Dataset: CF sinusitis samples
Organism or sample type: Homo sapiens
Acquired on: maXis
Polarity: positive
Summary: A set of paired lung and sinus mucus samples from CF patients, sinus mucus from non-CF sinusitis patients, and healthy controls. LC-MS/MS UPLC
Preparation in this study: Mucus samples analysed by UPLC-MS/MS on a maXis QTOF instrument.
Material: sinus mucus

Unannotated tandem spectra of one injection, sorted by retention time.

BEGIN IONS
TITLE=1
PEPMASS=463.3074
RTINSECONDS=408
463.3079 100
397.1716 52
359.8622 42
401.1773 42
379.8745 39
364.8212 39
232.8896 37
330.8862 35
420.2129 35
186.0932 35
379.1611 35
280.9653 34
136.9287 33
418.0697 32
352.8742 32
320.8665 30
385.1799 30
399.2105 30
358.8549 29
121.0769 28
222.0158 28
324.8896 28
END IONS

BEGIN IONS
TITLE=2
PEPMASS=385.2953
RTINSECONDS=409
385.2957 100
270.3196 9
314.8770 9
214.9164 7
241.1559 6
258.9052 6
324.3351 6
204.9329 6
346.2325 6
381.9409 6
269.9239 6
147.9648 5
242.9022 5
364.8744 5
288.8764 5
322.2016 5
319.8940 5
321.3943 5
221.1093 5
240.9180 5
336.8939 4
265.8716 4
END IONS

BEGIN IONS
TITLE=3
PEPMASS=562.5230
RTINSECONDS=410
270.3149 100
370.8941 39
475.2218 38
352.8705 33
469.1716 32
365.1558 31
474.1161 31
219.1045 30
404.8490 30
469.7451 29
522.8095 29
336.8646 28
203.0483 27
370.2352 27
466.3694 27
104.1019 26
351.1790 26
162.9483 25
424.4747 25
456.7663 24
434.8746 23
482.1364 23
END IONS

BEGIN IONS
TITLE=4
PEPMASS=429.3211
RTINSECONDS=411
429.3211 100
312.9060 21
350.8732 20
365.3764 13
167.9527 12
350.3850 12
381.8475 12
326.3729 11
427.2264 11
333.1709 11
303.1818 10
104.1019 10
323.0985 10
311.0745 10
359.8773 10
174.1501 10
383.0853 10
294.8980 10
121.0900 9
129.0550 9
315.1808 9
184.0788 9
END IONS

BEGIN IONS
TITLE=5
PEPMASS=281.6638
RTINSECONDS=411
112.9917 100
125.0034 100
184.0756 90
192.9576 60
130.9998 51
269.9277 45
139.0327 43
104.1058 42
197.9057 40
149.0100 39
163.0193 38
213.8892 38
217.0736 38
262.9267 37
254.9184 37
119.0922 36
135.9245 36
137.1337 36
180.9010 36
185.0778 35
207.9210 35
134.9425 35
END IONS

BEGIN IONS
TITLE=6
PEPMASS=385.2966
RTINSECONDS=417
385.2949 100
162.9177 26
328.9234 23
184.9574 23
266.9208 23
214.9179 23
337.2117 22
255.8719 21
308.8356 20
188.9165 19
253.8924 19
314.8488 18
316.9145 18
287.1572 18
300.8782 18
196.9717 18
224.9434 16
218.8954 15
244.9194 15
300.9335 15
297.8755 14
336.8573 14
END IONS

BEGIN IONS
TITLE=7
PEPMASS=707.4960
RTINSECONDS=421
707.4933 100
184.0739 93
185.0744 29
186.0742 12
530.5604 11
540.7767 10
201.1245 10
615.0936 10
614.8073 9
341.2990 9
388.8759 9
379.1727 8
673.3412 8
522.8459 8
585.3195 7
642.7220 7
552.7738 6
649.7392 6
666.7163 6
644.7671 5
395.2559 5
705.6135 5
END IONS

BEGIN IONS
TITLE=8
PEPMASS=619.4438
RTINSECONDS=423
619.4454 100
480.8000 5
500.7851 4
320.1966 4
471.2517 4
507.8108 4
617.4205 4
542.8011 4
617.0942 4
300.8782 3
605.5650 3
617.1974 3
507.8781 3
588.8590 3
599.1907 3
298.9206 3
504.8775 3
524.8171 3
535.7623 3
536.7716 3
538.8208 3
406.8497 3
END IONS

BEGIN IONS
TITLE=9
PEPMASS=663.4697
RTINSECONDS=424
663.4694 100
517.3043 9
243.9455 8
265.2683 8
282.9035 7
387.2176 7
554.7455 7
289.9226 7
433.8086 7
405.3097 7
575.0800 6
562.7664 6
588.0286 6
415.2098 6
360.7008 6
458.3456 6
525.7807 6
388.8681 6
509.8265 6
513.8608 6
392.9130 5
593.1990 5
END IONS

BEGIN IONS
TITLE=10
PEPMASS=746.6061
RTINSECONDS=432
184.0750 100
746.6018 19
185.0795 14
610.7134 9
164.0068 9
705.4867 9
186.0769 9
633.7223 9
387.2763 8
641.7435 8
374.8486 7
590.7295 7
607.5698 7
683.4908 7
743.5282 7
133.0878 7
464.3044 6
612.1307 6
707.4888 6
159.9667 6
631.7749 6
605.5547 6
END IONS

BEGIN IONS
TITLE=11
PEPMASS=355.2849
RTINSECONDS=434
355.2834 100
173.0793 21
293.2224 17
222.9165 16
309.0979 14
295.9208 13
220.9614 13
194.9019 12
252.9103 12
351.1491 12
248.9419 12
181.0857 11
179.9092 10
121.0593 10
272.8878 10
278.9274 10
312.9173 10
266.9566 9
204.9016 9
212.9153 9
288.9407 8
323.8860 8
END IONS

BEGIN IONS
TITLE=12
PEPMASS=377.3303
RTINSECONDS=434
294.9288 100
312.9092 93
255.0035 53
185.1469 49
330.9225 49
133.0859 48
292.9135 48
95.0851 47
295.0997 47
252.9419 47
375.7662 46
276.8893 45
324.8609 45
252.0754 43
135.0882 42
230.1158 41
244.0730 41
331.2174 41
166.0624 40
167.1567 40
145.1003 38
161.1267 36
END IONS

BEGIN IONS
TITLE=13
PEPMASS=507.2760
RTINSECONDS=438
507.2773 100
128.9510 10
466.8466 7
343.6709 7
260.0304 7
328.9234 7
393.8643 7
411.8144 7
433.1788 6
392.8657 6
410.8195 6
368.8273 6
326.8908 6
400.8346 6
418.8188 6
440.8297 6
505.3320 6
322.9005 6
104.1080 6
151.0773 6
295.1920 6
371.8683 6
END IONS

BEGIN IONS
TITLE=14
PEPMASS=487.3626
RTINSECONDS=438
487.3653 100
133.1016 18
353.3006 14
97.0337 13
417.1750 12
189.1217 12
302.8734 12
485.3887 12
274.1649 11
312.9182 11
153.0948 11
272.8746 11
394.8313 11
400.7828 11
177.1013 10
133.0648 10
399.8391 10
352.8107 10
384.8519 10
412.8490 10
427.2181 10
296.8984 10
END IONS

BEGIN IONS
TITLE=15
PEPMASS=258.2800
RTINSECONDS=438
218.9408 100
200.9233 87
231.0012 62
98.9566 53
212.9230 51
217.9277 50
198.9318 48
216.9302 48
140.9188 46
189.0615 46
254.8955 46
133.9801 44
254.9655 43
241.9416 43
236.9513 42
162.9609 41
194.9185 39
235.9672 39
152.9446 37
227.1397 37
217.0765 36
152.0598 35
END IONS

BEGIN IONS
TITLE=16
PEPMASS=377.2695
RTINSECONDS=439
312.9100 100
294.9037 56
276.8939 40
311.1974 38
279.8955 32
358.8964 31
212.9182 29
230.9286 29
162.9457 28
295.2057 28
184.0741 27
278.8942 27
262.9332 26
374.8833 25
331.9188 25
332.9239 25
205.1210 25
261.8725 25
238.9543 24
258.8840 24
228.9851 24
105.1258 23
END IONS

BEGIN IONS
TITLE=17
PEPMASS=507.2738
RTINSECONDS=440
507.2758 100
354.8734 53
438.3011 50
241.9137 45
420.7843 44
422.7993 41
275.0026 40
430.7508 39
323.8752 38
447.0778 38
312.9025 37
409.0525 37
446.8548 37
164.9333 36
428.8445 36
359.1981 35
469.1543 35
352.8705 34
400.8346 33
432.9386 33
459.2920 32
152.9545 31
END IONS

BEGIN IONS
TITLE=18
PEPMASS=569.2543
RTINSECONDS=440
569.2594 100
433.8335 32
121.0615 29
522.7936 25
226.1030 25
441.7871 25
494.8305 25
302.8803 23
484.8452 23
283.2651 23
476.8181 22
542.8057 21
184.0734 21
267.2753 20
284.9122 20
157.1350 18
228.9610 18
415.1815 17
454.8287 17
506.8201 17
324.2443 17
451.8964 17
END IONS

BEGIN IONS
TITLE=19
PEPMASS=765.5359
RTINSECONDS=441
765.5408 100
184.0747 76
708.5061 39
707.5140 33
721.6106 32
708.1693 29
199.1789 28
239.1358 28
577.5335 28
636.7821 24
186.0823 24
534.8322 23
578.5283 21
630.8148 21
652.7306 21
627.5749 20
654.7559 20
706.8511 20
496.8425 20
580.3898 20
707.3221 20
606.7410 19
END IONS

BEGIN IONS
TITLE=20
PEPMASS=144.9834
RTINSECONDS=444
124.0180 100
104.0085 83
121.9657 58
106.9621 56
116.9324 52
124.9707 49
123.9649 48
123.0823 41
132.0681 39
105.0564 38
134.9402 35
120.9368 32
105.9539 30
106.0031 29
136.9450 28
103.9537 13
END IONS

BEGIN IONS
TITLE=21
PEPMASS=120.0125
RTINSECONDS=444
106.0622 100
107.0716 49
108.9078 30
END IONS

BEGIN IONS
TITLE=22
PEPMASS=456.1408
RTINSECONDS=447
417.0920 100
433.1282 67
399.0816 67
435.1122 57
419.0913 44
400.0873 27
418.1125 23
224.9502 20
339.2179 19
239.0158 16
401.0774 16
179.1439 16
327.8775 16
330.8826 15
331.2194 15
337.9614 15
343.2099 15
362.2408 15
325.3023 15
350.3888 15
147.0825 14
174.1475 14
END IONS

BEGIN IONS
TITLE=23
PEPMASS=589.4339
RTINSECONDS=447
589.4332 100
448.3411 7
484.8057 7
439.7732 6
206.0341 5
500.8029 5
267.1387 5
403.7925 5
535.7669 5
407.1147 5
371.2468 5
496.7849 5
512.2424 5
554.7548 5
258.9211 4
272.9141 4
293.9009 4
203.0341 4
354.8585 4
236.9312 4
524.8137 4
119.0054 4
END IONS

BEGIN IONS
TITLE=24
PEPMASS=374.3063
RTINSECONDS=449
294.9049 100
312.9146 100
276.8960 80
258.8859 69
294.9288 67
330.9442 61
296.8734 56
327.1679 55
241.1096 53
266.9566 53
256.8852 52
159.0443 49
354.8821 48
265.1452 47
212.9240 44
252.8755 43
264.9897 43
171.0725 42
264.1221 42
326.3513 42
355.8920 42
199.0694 41
END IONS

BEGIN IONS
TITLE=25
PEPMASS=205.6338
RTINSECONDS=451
131.0012 100
98.9750 34
192.9563 22
132.9960 21
112.9913 17
149.0149 17
125.9850 16
95.0832 15
167.0255 15
143.9973 14
148.9396 14
155.9745 9
END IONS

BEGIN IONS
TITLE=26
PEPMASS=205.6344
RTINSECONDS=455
131.0022 100
149.0165 81
98.9784 58
112.9910 45
115.0233 31
132.0039 24
105.0136 23
95.0871 21
134.9930 20
133.0075 18
125.9895 17
148.1101 17
158.9363 17
167.0178 15
147.9551 14
133.0327 13
116.9518 13
140.9637 13
109.0995 9
111.1142 8
146.9956 8
133.0557 5
END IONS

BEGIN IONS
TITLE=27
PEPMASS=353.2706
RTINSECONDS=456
313.2086 100
331.2169 98
149.0122 97
295.1960 92
332.2256 92
131.0031 83
314.2121 57
111.1163 51
296.1961 48
112.0290 42
114.0324 40
226.0671 39
316.2299 38
170.9658 37
97.0455 34
184.0707 32
299.1898 32
133.0021 31
153.0234 30
288.9272 30
150.0199 29
225.0539 29
END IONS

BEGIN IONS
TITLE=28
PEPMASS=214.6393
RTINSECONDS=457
130.9997 100
149.0115 49
112.9908 46
143.9973 28
100.9923 27
199.1255 25
151.0113 24
200.9439 24
117.8467 22
158.9740 20
145.0168 20
198.1858 19
167.0204 18
115.9617 18
152.9495 17
191.9347 17
186.1203 17
188.0394 15
209.0849 15
156.0541 13
END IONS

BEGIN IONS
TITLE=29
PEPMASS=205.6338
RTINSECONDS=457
131.0027 100
149.0129 50
112.9912 32
100.9898 14
150.0169 14
109.1006 13
155.9671 12
99.9801 10
97.9711 9
181.0964 9
125.9828 9
131.0477 8
148.1137 8
183.0730 8
115.9917 7
133.0396 7
163.0066 7
98.9773 7
167.0255 7
132.0051 6
114.9182 5
149.1582 5
END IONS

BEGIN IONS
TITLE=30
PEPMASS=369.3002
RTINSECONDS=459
369.3012 100
112.0274 29
332.2216 28
222.9004 24
228.9459 24
95.0871 22
225.0718 22
149.0052 21
290.9095 21
168.9389 20
337.2081 20
172.9675 18
292.9055 18
111.9844 18
223.0580 18
283.8885 18
304.1875 18
320.9699 18
132.9960 17
245.2684 17
281.1922 17
295.1954 16
END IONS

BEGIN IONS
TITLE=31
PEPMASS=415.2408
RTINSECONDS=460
313.2069 100
413.3264 83
295.2011 69
331.2206 68
339.2227 38
413.2879 38
321.2137 37
337.2044 30
332.2214 30
296.2034 28
155.0340 23
314.2128 21
104.1088 20
93.0698 20
413.1442 20
356.8482 19
356.8821 19
361.2037 19
256.9012 19
334.2398 18
298.2122 17
315.2091 17
END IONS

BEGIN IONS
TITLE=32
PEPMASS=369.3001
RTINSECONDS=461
299.1889 100
317.2014 62
275.9208 61
299.1271 60
283.2618 59
110.0948 56
200.9213 55
281.1896 55
291.9152 53
292.8919 53
162.9457 53
194.9852 52
332.3867 51
194.9324 50
320.8914 50
172.9989 47
267.1745 47
338.2358 41
311.1342 41
181.0562 39
111.9296 38
177.1728 38
END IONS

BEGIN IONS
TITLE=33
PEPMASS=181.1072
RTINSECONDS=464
176.9822 100
127.9698 42
130.9361 41
120.1087 40
134.9394 36
163.0676 32
166.0495 31
178.1198 31
98.9942 30
140.9637 30
177.0192 26
158.9664 25
122.9499 25
148.1149 23
150.9550 23
173.9478 20
131.0864 9
END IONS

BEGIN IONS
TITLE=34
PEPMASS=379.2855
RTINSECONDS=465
379.2816 100
330.9256 35
312.9086 34
294.9015 31
313.2062 27
337.0656 22
314.9096 22
296.9111 19
262.1625 19
298.1538 18
317.9215 18
327.8775 18
331.2339 17
336.8792 17
276.8936 16
295.2023 16
308.9177 16
298.8931 16
327.0384 15
328.9306 15
276.9466 15
199.0638 14
END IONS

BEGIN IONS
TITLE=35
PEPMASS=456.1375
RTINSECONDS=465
433.1208 100
377.0663 88
359.0505 77
313.2088 69
378.0586 63
379.0610 62
331.2194 52
281.0932 50
342.0457 50
434.1289 47
323.0821 46
242.9208 44
353.8731 44
307.2149 43
313.0891 43
377.8640 43
443.1184 43
317.1626 43
338.1736 41
231.1344 40
202.1334 39
147.0849 37
END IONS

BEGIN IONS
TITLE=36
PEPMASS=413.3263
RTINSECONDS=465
413.3282 100
337.2044 40
341.2328 39
339.2242 35
370.8949 32
261.1648 31
321.2125 31
319.1957 30
338.8730 30
382.2755 29
186.9358 29
98.9764 28
344.8969 28
345.2078 28
300.8851 27
313.2088 27
301.1476 27
328.3425 27
95.0871 26
213.9853 26
350.8748 26
149.1339 26
END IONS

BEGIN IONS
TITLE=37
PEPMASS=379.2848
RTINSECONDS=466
312.9181 100
290.8994 79
295.1998 67
293.1644 65
319.1929 63
247.1264 60
228.1035 59
192.9590 56
180.9250 55
337.2076 53
338.2125 52
137.0592 51
224.9464 51
134.9980 50
175.0547 50
363.1846 48
292.9089 47
338.3932 47
241.0478 46
261.1806 46
188.9219 45
330.9229 44
END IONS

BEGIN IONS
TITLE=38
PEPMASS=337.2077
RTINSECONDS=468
337.2095 100
224.9136 59
320.2024 52
219.0544 42
298.1125 41
301.9148 39
161.0560 38
330.9275 38
185.0846 35
258.8759 32
295.8985 32
308.9125 31
311.0149 30
312.9175 30
140.9922 30
227.0977 27
254.8796 27
314.9240 26
265.1387 25
185.0142 24
115.9553 24
246.0701 23
END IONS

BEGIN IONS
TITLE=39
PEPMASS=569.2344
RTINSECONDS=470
569.2370 100
226.9527 23
480.1501 18
477.1457 16
390.8486 16
209.0129 16
195.0380 16
359.2584 15
408.8593 15
339.2230 14
392.7789 14
478.8731 14
361.2113 13
564.1128 13
495.8626 13
413.8241 12
429.2692 12
322.8731 12
340.2666 12
524.2485 12
302.8769 12
448.2400 12
END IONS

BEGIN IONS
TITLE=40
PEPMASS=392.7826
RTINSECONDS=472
337.2165 100
339.2199 93
296.2065 61
331.2165 61
295.1983 54
371.2583 52
349.8823 51
343.2053 50
195.1937 49
367.1894 47
305.2124 46
390.3584 46
142.1642 45
322.2226 45
352.2390 44
372.3559 44
302.2538 42
339.2263 42
390.8919 41
293.1780 40
328.2055 40
319.1999 39
END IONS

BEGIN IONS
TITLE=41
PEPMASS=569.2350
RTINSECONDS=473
569.2297 100
390.8664 13
489.8009 8
313.1983 8
173.0146 7
348.7924 7
386.8613 7
454.0481 7
357.2393 7
158.9690 6
135.0003 6
184.0788 6
367.9220 6
395.8535 6
404.8570 6
360.8899 6
388.8877 6
457.2640 6
472.8300 6
391.8604 6
520.8364 5
492.8138 5
END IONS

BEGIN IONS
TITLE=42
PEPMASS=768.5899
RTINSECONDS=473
184.0739 100
768.5886 38
709.5217 34
710.5142 20
707.4965 17
164.0083 15
712.5400 13
765.3827 13
710.5580 12
563.5244 11
479.8012 11
659.7356 11
665.7608 11
700.6318 11
584.4935 10
627.5329 10
628.5323 10
518.8036 10
546.7821 10
725.5186 10
651.7903 9
666.6957 9
END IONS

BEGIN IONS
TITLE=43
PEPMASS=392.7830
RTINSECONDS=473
332.2221 100
339.2225 98
331.2200 88
257.1469 76
372.1370 72
121.1031 70
372.7784 66
372.2761 57
322.2155 56
262.8783 53
349.2683 53
357.2412 53
384.4303 53
124.9996 52
297.1923 52
320.2251 52
380.2780 51
289.8480 50
330.9250 50
355.2072 50
381.1595 50
391.2155 50
END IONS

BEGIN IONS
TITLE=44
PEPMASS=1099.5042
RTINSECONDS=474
569.2331 100
570.2400 50
571.2385 37
236.2027 18
354.0454 14
1056.8970 14
572.2422 14
910.9133 14
941.6337 13
971.5728 11
999.5439 11
995.6655 10
788.5650 10
953.6416 10
1057.9713 10
553.3167 10
936.6752 10
905.1201 9
571.0970 9
676.7798 9
1020.8479 9
965.3174 8
END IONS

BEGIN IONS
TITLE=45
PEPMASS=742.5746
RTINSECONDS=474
184.0750 100
683.5070 29
742.5767 18
553.2545 14
684.5112 10
107.0857 10
537.5347 10
415.8712 10
723.5954 10
595.7271 10
580.7639 10
155.1827 9
559.5135 9
551.3522 9
681.5278 9
556.2700 8
578.7321 8
616.2096 8
603.5552 8
184.1220 8
363.9778 8
125.0008 8
END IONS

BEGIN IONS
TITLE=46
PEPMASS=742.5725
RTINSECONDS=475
184.0753 100
684.5107 19
683.5023 17
185.0779 11
146.9884 10
605.5571 9
742.5809 7
685.5131 6
482.3500 6
522.7595 6
559.4647 6
399.1986 5
220.9496 5
408.4047 5
405.1935 5
559.5400 5
482.3586 5
413.2615 5
124.9985 5
265.2521 5
537.9896 5
693.2395 5
END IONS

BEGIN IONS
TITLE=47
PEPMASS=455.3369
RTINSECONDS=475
455.3371 100
330.8477 18
152.9471 17
418.3302 17
181.0268 16
272.8812 15
322.2155 15
300.8920 14
413.8241 14
319.1910 14
166.0624 14
412.8773 14
239.1605 14
292.9021 14
417.1872 14
333.8069 13
415.1855 13
323.0019 13
144.9661 12
314.2099 12
121.1053 11
262.2495 11
END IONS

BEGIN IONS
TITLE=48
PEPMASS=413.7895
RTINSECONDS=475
339.2213 100
340.2254 49
321.2106 48
378.8705 34
337.2042 33
147.1163 32
372.2675 30
172.1075 30
102.0531 29
122.9477 29
381.6648 29
230.9377 28
341.2622 28
280.7185 28
343.1988 28
244.1445 27
300.8851 27
319.2007 27
392.7777 27
369.8715 26
162.9482 26
284.8651 26
END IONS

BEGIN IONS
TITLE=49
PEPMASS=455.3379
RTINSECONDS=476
455.3376 100
339.2166 17
261.1516 14
180.9586 13
260.9201 13
325.1480 12
453.4461 12
355.1734 11
287.1977 11
295.1818 11
110.1178 11
166.0598 11
346.8882 10
331.2303 10
325.2126 10
388.8170 10
321.2267 9
344.8488 9
429.3310 9
172.9571 9
249.1673 9
411.8750 9
END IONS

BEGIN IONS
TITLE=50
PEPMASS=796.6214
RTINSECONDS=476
184.0746 100
796.6191 32
735.5499 17
185.0789 14
794.6169 12
734.5318 10
761.5444 9
736.5388 8
398.2607 8
146.9835 8
793.5356 8
653.3969 7
727.5624 7
460.8032 7
510.3883 7
607.5599 7
735.5086 7
164.0042 6
365.1596 6
506.3453 6
606.5449 6
664.6829 6
END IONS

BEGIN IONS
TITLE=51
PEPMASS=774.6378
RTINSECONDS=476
184.0749 100
502.8627 12
185.0796 9
772.6280 8
476.2245 8
639.4718 7
148.9882 7
208.0013 7
171.1272 7
573.3012 7
555.5989 6
771.6020 6
649.7950 5
125.0008 5
363.2984 5
385.2673 5
591.5440 5
604.7670 5
607.5698 5
692.0715 5
301.1441 5
641.7587 5
END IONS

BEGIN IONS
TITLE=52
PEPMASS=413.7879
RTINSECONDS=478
339.2196 100
337.2108 42
321.2136 33
370.3079 31
394.7693 29
249.2616 27
270.1561 27
164.0807 26
184.0734 25
301.1487 25
302.9021 25
195.1048 24
377.6590 24
318.8946 23
369.1570 23
390.8958 23
121.0681 23
378.2548 23
234.9128 22
354.3488 22
258.0422 22
165.1634 21
END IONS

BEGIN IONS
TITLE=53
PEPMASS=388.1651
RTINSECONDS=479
189.1623 100
339.1552 97
147.1180 88
357.1453 80
356.1418 70
384.1416 67
273.9738 66
133.1039 64
329.4000 62
365.1520 61
368.8770 61
376.6502 61
282.8566 57
198.9683 55
368.7509 54
302.8838 52
259.3024 51
346.2029 50
224.9195 47
283.2752 46
320.8902 46
111.8896 44
END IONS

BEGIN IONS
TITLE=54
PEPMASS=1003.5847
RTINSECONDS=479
659.2936 100
660.2949 36
367.2856 34
661.2938 13
368.2921 12
677.2980 9
667.5079 8
430.9119 8
226.9539 8
367.1787 8
370.1877 8
351.2983 7
368.1664 7
720.3655 7
288.9238 7
661.3558 7
690.2873 7
369.1943 7
654.7762 7
919.4520 7
740.2757 7
822.6935 6
END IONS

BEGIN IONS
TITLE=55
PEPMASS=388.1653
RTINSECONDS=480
313.1970 100
210.9567 84
147.1155 74
308.1784 74
385.6683 69
373.1628 66
356.1435 63
317.0598 56
276.8870 55
329.3747 54
347.1422 54
272.9174 51
359.2622 51
363.2239 50
378.1271 49
272.9799 48
368.8693 48
161.1368 47
189.1628 45
324.8860 42
139.0069 40
286.3080 39
END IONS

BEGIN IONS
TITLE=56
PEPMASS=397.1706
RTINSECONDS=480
147.1181 100
341.8765 31
235.1242 31
161.1444 30
259.9502 27
296.8699 26
313.2171 25
331.2173 25
394.7377 25
365.1455 24
327.1715 24
344.1950 24
184.0788 24
321.2231 24
374.1515 23
189.1653 23
229.0935 23
194.9390 22
343.2007 22
365.6503 22
269.0613 21
346.2102 20
END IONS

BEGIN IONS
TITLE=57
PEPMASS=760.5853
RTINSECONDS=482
184.0757 100
739.2659 27
185.0810 16
568.7831 12
721.2654 12
421.3152 11
107.9689 10
311.8929 10
722.2401 10
578.5358 10
288.9238 9
515.7890 9
740.2774 9
629.2162 8
697.5115 8
365.3231 8
556.8756 8
223.0966 8
652.7306 8
279.2699 8
504.3499 8
458.4351 7
END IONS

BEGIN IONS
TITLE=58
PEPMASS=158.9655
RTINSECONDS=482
146.0876 100
118.0672 61
138.9600 61
101.9485 56
145.0812 55
133.9782 49
END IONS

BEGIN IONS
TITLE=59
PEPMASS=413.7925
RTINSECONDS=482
337.2105 100
339.2239 68
293.9044 57
322.2083 53
321.2155 52
295.1920 49
313.2053 48
95.0871 41
340.2165 37
371.7532 37
226.0163 37
347.2145 35
403.3088 35
272.1584 34
250.7154 34
353.1846 34
359.3716 34
223.9654 33
311.3027 33
334.8549 33
357.2371 33
243.0697 32
END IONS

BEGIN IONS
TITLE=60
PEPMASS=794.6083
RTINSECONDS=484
184.0751 100
794.6078 31
185.0756 16
655.5630 15
735.5267 14
606.5573 10
608.5489 10
666.4799 9
737.5558 9
589.5450 9
146.9846 8
627.7444 8
120.9696 8
226.9538 8
493.2336 8
709.4993 8
769.5895 8
605.7708 7
622.7679 7
605.5928 7
654.5471 7
736.5366 7
END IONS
